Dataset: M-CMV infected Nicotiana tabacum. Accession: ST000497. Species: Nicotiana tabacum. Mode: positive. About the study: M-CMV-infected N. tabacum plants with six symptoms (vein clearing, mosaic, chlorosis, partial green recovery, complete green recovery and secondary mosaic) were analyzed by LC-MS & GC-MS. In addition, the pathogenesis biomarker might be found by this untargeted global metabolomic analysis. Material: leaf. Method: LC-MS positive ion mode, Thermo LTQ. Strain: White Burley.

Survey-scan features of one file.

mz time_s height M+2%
189.1 122 1.8e4 -
233.2 122 1.3e4 -
226.1 122 1.1e4 -
217.1 123 3.4e4 -
248.3 123 1.9e4 -
306.2 123 1.7e4 -
175.1 123 1.7e4 -
140.1 123 2.9e4 -
222.1 123 1.9e4 -
398.3 124 2.2e4 -
335.2 124 1.7e4 -
268.2 124 9.6e3 -
346.3 124 1.6e4 -
261.2 124 1.2e4 -
158.1 124 2.6e4 -
162.2 124 1.7e4 -
218.1 125 3.3e4 -
293.3 125 1.5e4 -
295.8 125 1.4e4 -
460.5 125 1.2e4 -
385.1 126 4.3e4 -
257.1 126 3.5e4 -
310.2 126 1.5e4 -
224.1 126 1.2e4 -
341.2 126 1.2e4 -
319.2 126 2.1e4 -
246.2 126 1.8e4 -
238.2 126 1.3e4 -
283.2 127 1.1e4 -
266.1 127 1.0e4 -
337.3 127 9.7e3 -
296.2 127 4.9e4 -
166.1 127 4.6e4 -
565.4 127 3.0e4 -
384.3 127 1.9e4 -
282.1 127 1.6e4 -
247.2 128 3.9e4 -
155.2 128 3.8e4 -
332.2 128 2.8e4 -
364.3 129 5.2e4 11
359.1 129 3.0e4 -
342.0 129 2.5e4 -
390.5 129 1.7e4 -
358.4 129 1.2e4 -
409.3 129 4.6e4 13
212.1 129 4.0e4 -
229.1 129 3.8e4 -
235.1 129 1.8e4 -
284.3 129 1.6e4 -
230.1 129 1.4e4 -
160.1 129 1.4e4 -
289.2 129 1.1e4 -
228.2 130 1.2e4 -
284.1 130 1.1e4 -
394.4 130 1.5e4 -
179.2 131 1.5e4 -
395.2 131 1.2e4 -
146.1 131 1.6e4 -
324.2 131 1.1e4 -
231.2 131 1.6e4 -
294.2 131 1.5e4 -
80.2 131 1.1e4 -
354.2 132 2.6e4 -
306.1 132 2.5e4 -
359.2 132 1.9e4 -
351.4 132 1.2e4 -
255.2 132 1.0e4 -
307.2 132 3.6e4 -
483.2 132 1.7e4 -
439.1 133 2.2e4 -
292.3 133 1.3e4 -
245.1 133 1.3e4 -
438.3 133 2.3e4 -
177.1 133 1.3e4 -
298.2 134 4.1e4 -
303.5 134 2.3e4 -
330.2 134 1.0e4 -
290.3 134 9.4e3 -
441.1 134 4.4e4 -
417.4 134 3.6e4 -
490.2 134 3.1e4 13
516.3 134 2.4e4 -
340.6 134 1.9e4 -
684.3 134 1.8e4 -
666.2 134 1.5e4 -
282.6 134 1.5e4 -
621.2 134 1.4e4 -
434.3 134 1.4e4 -
412.2 134 1.3e4 -
686.1 134 1.1e4 -
578.3 135 5.5e4 -
515.3 135 4.0e4 -
681.3 135 3.4e4 -
487.4 135 2.8e4 -
82.8 135 2.4e4 -
518.2 135 1.9e4 -
761.2 135 1.7e4 -
440.3 135 1.6e4 -
192.2 135 1.6e4 -
601.0 135 1.2e4 -
514.6 135 1.2e4 -
328.3 135 1.2e4 -
372.1 135 1.1e4 -
367.2 135 3.1e4 -
554.1 135 2.1e4 -
341.1 135 1.7e4 -
616.4 135 1.1e4 -
414.2 136 2.2e4 21
413.4 136 1.8e4 -
227.1 136 2.7e4 -
409.1 136 1.3e4 -
267.3 136 9.6e3 -
746.3 136 1.9e4 -
319.3 136 1.6e4 -
314.3 136 1.3e4 -
456.3 136 1.1e4 -
264.1 136 1.1e4 -
385.2 137 4.0e4 -
338.3 137 1.6e4 -
157.1 137 1.5e4 -
390.3 137 1.5e4 -
697.3 137 1.1e4 -
380.3 137 1.0e4 -
293.3 137 9.8e3 -
95.5 137 4.3e4 -
289.3 138 2.6e4 -
298.2 138 2.4e4 -
342.2 138 1.7e4 -
433.3 138 1.5e4 -
429.4 138 1.1e4 -
442.6 138 4.0e4 -
882.8 138 1.7e4 -
358.3 138 1.2e4 -
464.4 138 1.1e4 -
129.1 139 1.6e4 -
261.2 139 1.2e4 -
270.2 139 1.2e4 -
239.2 139 1.1e4 -
334.4 139 9.8e3 -
408.2 140 4.2e4 -
407.3 140 1.8e4 -
456.3 140 1.7e4 -
635.2 140 2.5e4 -
329.1 140 2.2e4 -
528.1 140 1.5e4 -
503.5 140 1.1e4 -
336.3 140 1.4e4 -
581.2 140 1.3e4 -
383.3 141 2.6e4 -
194.0 141 2.5e4 -
378.0 141 1.8e4 -
252.2 141 1.3e4 -
311.1 141 1.2e4 -
190.1 141 4.9e4 -
473.1 141 4.6e4 18
342.2 141 4.4e4 -
144.1 141 3.6e4 -
761.1 141 3.2e4 -
697.3 141 2.8e4 -
354.2 141 2.0e4 -
347.3 141 1.9e4 -
312.1 141 1.7e4 -
446.0 141 1.6e4 -
451.2 141 1.4e4 -
268.2 141 1.2e4 -
358.2 141 1.0e4 -
233.3 141 9.7e3 -
359.3 142 1.4e4 -
351.3 142 1.1e4 -
380.3 142 1.0e4 -
176.1 142 2.7e4 -
323.3 143 3.9e4 -
519.1 143 9.8e3 -
118.1 143 2.8e4 -
446.2 143 1.5e4 -
317.3 143 1.2e4 -
138.1 144 5.1e4 -
174.1 144 4.9e4 -
322.3 144 4.2e4 -
139.1 144 1.6e4 -
620.9 144 9.6e3 -
152.1 144 4.8e4 -
195.2 144 4.2e4 -
328.2 144 1.1e4 -
236.1 144 1.1e4 -
353.1 145 1.9e4 -
502.2 145 1.6e4 -
329.3 145 9.9e3 -
340.2 145 2.1e4 -
92.0 145 1.1e4 -
260.1 145 1.0e4 -
385.3 145 9.7e3 -
292.5 146 3.0e4 -
416.2 146 1.8e4 -
417.3 146 1.1e4 -
389.5 146 2.9e4 -
215.1 146 1.1e4 -
91.0 147 2.2e4 -
284.2 147 1.8e4 -
334.8 147 1.0e4 -
